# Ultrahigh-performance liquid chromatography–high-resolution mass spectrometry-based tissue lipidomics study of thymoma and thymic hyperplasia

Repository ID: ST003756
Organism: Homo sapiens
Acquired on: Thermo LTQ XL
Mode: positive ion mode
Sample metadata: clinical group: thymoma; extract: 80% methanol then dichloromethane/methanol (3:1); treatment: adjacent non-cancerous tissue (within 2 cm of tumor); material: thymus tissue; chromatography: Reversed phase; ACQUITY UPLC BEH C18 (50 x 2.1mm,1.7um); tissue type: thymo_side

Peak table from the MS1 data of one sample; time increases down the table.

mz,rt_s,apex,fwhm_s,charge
258.169,278,1.2e3,19,-
338.341,279,3.2e3,96,-
177.008,279,1.5e3,9,-
184.096,279,1.3e3,11,-
438.347,280,3.3e3,40,-
364.340,280,2.4e3,78,-
666.365,280,1.7e3,54,-
102.054,280,1.4e3,32,-
200.164,280,1.4e3,26,-
315.388,280,1.3e3,10,-
450.942,280,1.2e3,9,-
237.086,280,1.1e3,9,-
614.595,281,3.3e3,49,-
144.981,281,2.6e3,22,-
170.117,281,1.9e3,87,-
332.330,281,1.6e3,40,-
147.055,281,1.5e3,30,-
626.213,281,1.3e3,21,-
169.075,281,1.0e3,14,-
196.749,282,4.7e3,13,-
590.424,282,2.1e3,21,-
156.101,282,1.6e3,44,-
238.050,282,1.5e3,96,-
130.049,282,1.3e3,31,-
464.371,284,5.9e3,97,-
116.126,284,1.7e3,39,-
375.365,284,1.3e3,11,-
200.127,284,1.2e3,14,-
540.533,284,1.1e3,24,-
427.387,284,1.1e3,21,-
102.129,285,4.5e3,5,-
198.638,285,2.8e3,49,-
122.080,285,2.3e3,43,-
503.317,285,1.4e3,15,-
352.232,285,1.3e3,14,-
794.545,286,2.3e3,31,-
251.959,286,1.3e3,6,-
199.107,286,1.3e3,10,-
1111.647,286,1.1e3,13,-
368.424,287,2.9e3,42,-
383.398,287,1.9e3,93,-
146.117,287,1.8e3,16,-
182.117,287,1.7e3,54,-
120.055,287,1.3e3,7,-
520.433,287,1.2e3,11,-
132.099,288,1.7e3,64,-
101.107,288,1.5e3,40,-
136.075,288,1.4e3,13,-
196.671,288,1.3e3,7,-
165.102,288,1.1e3,11,-
196.751,289,5.2e3,13,-
161.070,289,3.7e3,10,-
274.237,289,1.7e3,13,-
182.164,289,1.6e3,25,-
306.242,289,1.4e3,30,-
432.278,289,1.4e3,47,-
225.148,289,1.4e3,21,-
155.117,289,1.2e3,16,-
350.325,290,1.4e3,27,-
142.049,290,1.4e3,12,-
178.158,290,1.2e3,22,-
458.437,290,1.2e3,15,-
471.421,290,1.1e3,13,-
281.117,290,1.1e3,14,-
198.148,290,1.1e3,14,-
414.320,292,2.0e3,17,-
615.599,292,1.3e3,20,-
101.070,293,1.6e3,16,-
325.064,293,1.1e3,7,-
301.140,293,1.1e3,11,-
168.113,293,1.1e3,11,-
146.081,294,3.3e3,22,-
429.266,294,2.1e3,18,-
389.395,294,1.3e3,7,-
156.138,294,1.2e3,17,-
310.988,294,1.1e3,24,-
174.162,295,1.2e3,15,-
200.127,295,1.1e3,20,-
302.232,295,1.1e3,19,-
393.289,297,2.1e3,57,-
202.086,297,1.5e3,8,-
216.159,297,1.4e3,15,-
258.169,297,1.3e3,18,-
360.309,297,1.3e3,13,-
965.851,299,1.7e3,17,-
141.102,299,1.5e3,49,-
142.122,299,1.4e3,15,-
177.008,299,1.2e3,10,-
540.532,299,1.1e3,20,-
659.625,300,2.5e3,64,-
281.117,300,1.1e3,10,-
230.174,301,1.5e3,46,-
688.668,301,1.1e3,18,-
189.102,301,1.1e3,22,-
494.563,302,4.3e3,59,-
137.070,302,2.5e3,38,-
127.049,303,1.3e3,9,-
258.206,303,1.2e3,22,-
224.956,303,1.2e3,21,-
157.133,304,2.4e3,15,-
452.921,304,1.4e3,18,-
384.337,304,1.3e3,19,-
389.396,304,1.3e3,35,-
476.304,304,1.2e3,17,-
170.066,305,1.8e3,11,-
280.096,305,1.7e3,13,-
408.366,305,1.3e3,22,-
103.094,305,1.1e3,11,-
413.264,307,1.9e3,34,-
237.096,307,1.4e3,16,-
155.081,307,1.3e3,11,-
166.122,307,1.3e3,9,-
158.963,307,1.1e3,11,-
246.170,307,1.0e3,9,-
284.206,308,2.9e3,34,-
465.374,308,1.8e3,71,-
185.091,308,1.6e3,48,-
302.232,308,1.4e3,20,-
190.107,308,1.2e3,8,-
352.232,308,1.2e3,13,-
315.387,308,1.1e3,9,-
174.054,309,3.1e3,8,-
794.557,309,2.3e3,31,-
398.325,309,1.6e3,34,-
380.335,309,1.2e3,13,-
204.122,310,1.9e3,31,-
136.075,310,1.9e3,29,-
458.345,310,1.6e3,73,-
760.217,310,1.4e3,16,-
512.414,310,1.1e3,23,-
488.392,311,5.5e3,97,-
239.149,311,3.1e3,16,-
532.351,311,1.3e3,32,-
196.665,311,1.3e3,28,-
241.468,311,1.2e3,10,-
517.426,312,5.9e3,87,-
142.049,312,1.7e3,8,-
1194.816,312,1.7e3,24,-
205.074,312,1.5e3,28,-
153.102,312,1.4e3,18,-
134.080,313,1.3e3,8,-
251.959,313,1.2e3,19,-
658.622,315,5.0e3,74,-
907.267,315,2.1e3,8,-
129.065,315,2.0e3,161,-
184.096,316,1.3e3,10,-
688.668,316,1.1e3,13,-
202.107,316,1.1e3,31,-
102.054,317,1.3e3,22,-
257.175,317,1.3e3,41,-
198.650,317,1.3e3,19,-
256.263,317,1.2e3,11,-
215.092,317,1.2e3,8,-
183.112,317,1.1e3,29,-
531.063,317,1.1e3,22,-
196.745,318,5.5e3,19,-
198.645,318,2.7e3,30,-
429.278,318,2.4e3,15,-
635.625,318,1.5e3,49,-
298.346,318,1.4e3,36,-
312.929,318,1.3e3,11,-
492.402,319,2.3e3,54,-
618.159,319,2.2e3,15,-
169.097,319,1.9e3,86,-
258.169,319,1.4e3,6,-
112.094,319,1.4e3,31,-
185.172,319,1.4e3,15,-
241.470,319,1.3e3,15,-
156.138,319,1.2e3,25,-
305.302,319,1.1e3,6,-
196.828,319,1.1e3,55,-
198.642,320,3.8e3,23,-
398.986,320,2.0e3,46,-
355.038,320,2.0e3,83,-
140.070,320,1.4e3,13,-
1142.269,320,1.4e3,42,-
130.049,320,1.3e3,17,-
126.110,320,1.2e3,54,-
190.791,320,1.1e3,11,-
166.107,321,2.1e3,39,-
158.963,321,1.5e3,46,-
242.175,321,1.4e3,43,-
216.159,321,1.2e3,9,-
425.360,322,2.2e3,59,-
120.065,324,3.9e3,6,-
546.397,324,1.8e3,41,-
452.921,324,1.5e3,14,-
190.107,324,1.2e3,25,-
157.097,324,1.2e3,22,-
273.493,325,3.8e3,21,-
166.122,325,1.5e3,20,-
105.069,325,1.3e3,16,-
198.647,326,3.5e3,6,-
503.317,326,1.7e3,20,-
128.106,326,1.6e3,6,-
120.055,326,1.4e3,25,-
189.086,326,1.4e3,30,-
200.164,326,1.1e3,16,-
131.162,326,1.1e3,11,-
1142.261,326,1.1e3,39,-
161.070,327,3.3e3,34,-
174.112,327,2.5e3,38,-
489.395,327,1.7e3,26,-
237.086,327,1.1e3,13,-
606.591,327,1.1e3,14,-
196.748,328,5.1e3,7,-
965.868,328,1.8e3,25,-
280.096,328,1.6e3,9,-
256.180,328,1.6e3,83,-
434.910,328,1.5e3,7,-
142.122,328,1.5e3,15,-
319.302,328,1.3e3,23,-
315.389,328,1.1e3,12,-
274.237,329,1.6e3,33,-
301.140,329,1.2e3,11,-
134.080,330,1.6e3,24,-
154.072,330,1.4e3,55,-
384.336,330,1.3e3,18,-
152.081,330,1.3e3,30,-
169.075,330,1.1e3,14,-
794.544,332,2.3e3,45,-
375.365,332,1.3e3,7,-
177.008,332,1.2e3,8,-
196.751,333,4.4e3,8,-
468.388,333,1.3e3,11,-
158.165,333,1.1e3,24,-
127.049,333,1.1e3,30,-
332.330,333,1.1e3,24,-
618.181,334,1.8e3,11,-
137.107,334,1.7e3,73,-
1195.818,334,1.6e3,33,-
352.231,334,1.5e3,36,-
210.133,334,1.4e3,9,-
283.281,334,1.2e3,9,-
294.206,334,1.1e3,16,-
794.561,335,2.2e3,27,-
101.107,335,1.5e3,39,-
312.930,335,1.3e3,10,-
196.754,336,5.0e3,6,-
429.293,336,2.4e3,11,-
965.905,336,1.7e3,11,-
241.479,336,1.4e3,15,-
310.988,336,1.2e3,19,-
315.400,336,1.2e3,11,-
450.941,337,1.4e3,18,-
132.137,337,1.2e3,8,-
184.133,337,1.1e3,17,-
196.757,338,1.7e3,9,-
288.252,338,1.5e3,7,-
158.096,338,1.2e3,9,-
265.195,340,3.3e3,79,-
259.965,340,1.7e3,47,-
237.095,340,1.7e3,6,-
279.163,340,1.2e3,13,-
200.127,340,1.1e3,23,-
196.750,341,5.3e3,9,-
223.075,341,1.8e3,94,-
760.218,341,1.8e3,62,-
325.064,341,1.5e3,10,-
196.831,341,1.3e3,31,-
320.315,341,1.1e3,17,-
202.143,342,1.6e3,42,-
909.254,342,1.5e3,42,-
198.123,342,1.4e3,46,-
375.365,342,1.3e3,15,-
214.143,342,1.1e3,17,-
198.629,343,1.8e3,3,-
155.117,343,1.3e3,16,-
168.113,343,1.1e3,8,-
794.536,344,1.9e3,10,-
167.154,344,1.8e3,70,-
398.324,344,1.2e3,7,-
281.117,344,1.1e3,10,-
167.081,345,2.1e3,71,-
155.081,345,1.8e3,18,-
431.410,345,1.6e3,80,-
546.461,345,1.5e3,21,-
686.198,345,1.5e3,40,-
1194.815,345,1.4e3,30,-
157.133,346,3.1e3,57,-
180.138,346,1.7e3,15,-
634.629,346,1.4e3,7,-
490.917,346,1.4e3,40,-
182.103,346,1.3e3,22,-
310.987,346,1.2e3,6,-
196.751,348,5.0e3,7,-
471.422,348,2.4e3,23,-
444.403,348,2.1e3,105,-
126.091,348,1.4e3,18,-
257.174,348,1.2e3,55,-
524.448,348,1.2e3,14,-
198.149,348,1.1e3,19,-
179.063,349,1.9e3,48,-
177.008,349,1.2e3,11,-
330.263,349,1.1e3,10,-
128.106,350,1.6e3,93,-
152.070,350,1.4e3,9,-
391.273,350,1.3e3,8,-
217.191,350,1.2e3,7,-
198.638,351,3.4e3,32,-
161.070,351,3.3e3,9,-
494.967,351,1.2e3,15,-
290.269,351,1.1e3,13,-
196.748,352,5.0e3,6,-
573.489,352,4.1e3,82,-
429.323,352,2.0e3,25,-
159.112,352,2.0e3,35,-
618.223,352,1.9e3,27,-
634.450,352,1.7e3,79,-
241.491,352,1.3e3,7,-
183.112,352,1.3e3,24,-
178.122,352,1.2e3,11,-
476.304,352,1.1e3,10,-
380.336,353,1.7e3,73,-
658.522,353,1.3e3,21,-
384.338,353,1.3e3,10,-
174.149,353,1.2e3,16,-
294.206,353,1.2e3,21,-
124.075,354,1.6e3,16,-
287.073,354,1.6e3,41,-
246.169,354,1.2e3,15,-
196.751,356,5.4e3,11,-
152.070,356,3.1e3,19,-
687.557,356,2.2e3,58,-
114.110,356,1.6e3,63,-
146.980,356,1.3e3,23,-
592.370,356,1.2e3,8,-
103.086,356,1.2e3,9,-
173.201,357,3.2e3,55,-
606.590,357,2.4e3,53,-
296.258,357,1.9e3,30,-
468.387,357,1.5e3,17,-
450.941,357,1.4e3,15,-
196.670,357,1.2e3,33,-
101.070,358,2.0e3,19,-
126.110,358,1.6e3,19,-
389.396,358,1.5e3,10,-
241.496,358,1.1e3,25,-
274.201,359,1.3e3,18,-
340.924,359,1.3e3,13,-
418.388,359,1.3e3,9,-
157.169,360,1.2e3,14,-
198.641,361,2.6e3,25,-
685.201,361,2.1e3,90,-
158.096,361,1.6e3,38,-
205.074,361,1.4e3,37,-
306.242,361,1.4e3,32,-
191.049,361,1.2e3,21,-
157.133,362,2.7e3,34,-
136.075,362,1.8e3,25,-
398.231,362,1.4e3,54,-
325.064,362,1.2e3,11,-
532.351,362,1.2e3,16,-
503.317,362,1.1e3,13,-
545.458,364,6.9e3,80,1
132.065,364,2.1e3,27,-
202.143,364,1.9e3,29,-
835.236,364,1.4e3,17,-
414.319,364,1.3e3,32,-
350.325,364,1.1e3,16,-
144.982,365,2.8e3,11,-
268.076,365,2.1e3,166,-
909.253,365,1.4e3,45,-
104.126,365,1.2e3,41,-
391.273,365,1.1e3,18,-
600.517,365,1.1e3,16,-
186.075,365,1.1e3,15,-
632.606,366,4.6e3,82,-
224.956,366,1.9e3,64,-
177.008,366,1.6e3,9,-
301.140,366,1.2e3,33,-
470.418,367,7.0e3,72,-
181.133,367,2.0e3,75,-
658.522,367,2.0e3,48,-
834.244,367,1.5e3,11,-
155.081,367,1.3e3,24,-
242.174,367,1.3e3,19,-
310.987,367,1.2e3,19,-
198.638,368,3.2e3,34,-
662.644,368,1.9e3,87,-
319.303,368,1.5e3,17,-
200.164,368,1.4e3,40,-
384.950,368,1.3e3,14,-
126.110,368,1.1e3,8,-
196.753,369,5.1e3,9,-
230.174,369,1.4e3,14,-
288.216,369,1.3e3,24,-
173.128,369,1.3e3,11,-
465.375,370,1.5e3,45,-
142.049,370,1.5e3,55,-
158.963,370,1.5e3,17,-
183.112,370,1.4e3,14,-
393.289,370,1.3e3,39,-
204.122,372,1.3e3,34,-
287.073,373,1.9e3,38,-
131.162,373,1.9e3,37,-
965.973,373,1.8e3,19,-
546.397,373,1.7e3,61,-
908.264,373,1.7e3,14,-
332.330,373,1.7e3,24,-
